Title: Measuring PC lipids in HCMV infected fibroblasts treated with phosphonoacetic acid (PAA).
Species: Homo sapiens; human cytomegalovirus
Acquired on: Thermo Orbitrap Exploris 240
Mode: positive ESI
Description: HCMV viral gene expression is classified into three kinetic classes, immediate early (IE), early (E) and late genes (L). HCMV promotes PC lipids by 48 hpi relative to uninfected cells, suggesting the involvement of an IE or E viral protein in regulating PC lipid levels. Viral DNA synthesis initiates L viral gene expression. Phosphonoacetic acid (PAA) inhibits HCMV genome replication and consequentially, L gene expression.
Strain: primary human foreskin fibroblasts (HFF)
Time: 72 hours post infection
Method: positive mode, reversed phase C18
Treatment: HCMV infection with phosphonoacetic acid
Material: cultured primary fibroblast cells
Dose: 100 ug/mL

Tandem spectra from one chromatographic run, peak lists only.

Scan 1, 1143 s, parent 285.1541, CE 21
115.9696 10
116.9661 50
159.0133 68
178.2278 10
201.0602 49
233.9361 10
241.0915 25
243.1071 95
247.9303 9
285.1540 100

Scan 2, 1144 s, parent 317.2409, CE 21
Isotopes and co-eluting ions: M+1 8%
66.0235 6
82.9656 6
102.1277 100
135.0498 7

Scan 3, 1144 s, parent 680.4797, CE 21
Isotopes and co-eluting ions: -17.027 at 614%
84.8955 33
88.1122 100
127.0748 37
208.1481 38
219.8035 36
248.7337 43
388.1183 40
626.9675 37

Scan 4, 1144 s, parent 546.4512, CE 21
78.0239 37
78.9200 34
146.9582 36
156.1385 100
247.1539 36

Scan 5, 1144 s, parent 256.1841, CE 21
125.1074 1
194.0092 4
256.1840 100

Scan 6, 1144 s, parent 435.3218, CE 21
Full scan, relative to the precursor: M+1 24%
82.9176 27
203.0560 28
205.7600 26
295.9180 28
407.2493 29
435.3244 100

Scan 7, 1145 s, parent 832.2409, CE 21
131.8742 6
142.9162 6
149.0448 6
170.1909 10
219.8331 6
221.0847 8
239.0946 8
275.1247 7
281.0507 7
285.0083 7
294.0292 6
299.0609 23
355.0701 55
359.0294 6
415.0343 7
420.0131 5
429.0884 8
832.2393 100

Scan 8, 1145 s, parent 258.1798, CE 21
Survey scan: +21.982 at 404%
80.0145 3
176.0806 4
181.9564 3
196.0052 12
231.7506 3
232.8922 3
258.1787 100

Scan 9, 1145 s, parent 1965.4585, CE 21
191.1614 95
198.1306 85
209.1113 88
222.6186 75
233.1808 86
411.3421 100
1628.0968 94
1779.6698 94

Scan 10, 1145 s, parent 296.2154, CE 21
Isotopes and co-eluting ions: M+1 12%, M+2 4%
90.9767 1
125.1073 20
207.1856 42
296.2155 100

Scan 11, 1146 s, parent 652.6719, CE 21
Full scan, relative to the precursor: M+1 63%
82.9385 6
83.9366 7
88.1121 100
113.1386 6
142.0074 6
144.9981 5
169.0846 5
276.9989 6
283.0787 6
325.8363 6
487.6508 6
565.5636 6
625.0344 7
630.9405 7
652.6710 34

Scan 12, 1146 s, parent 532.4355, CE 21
58.4640 18
71.5199 19
79.7145 19
85.3160 18
93.2491 19
96.5621 20
110.1252 18
142.1226 100
168.7845 18
256.5512 19
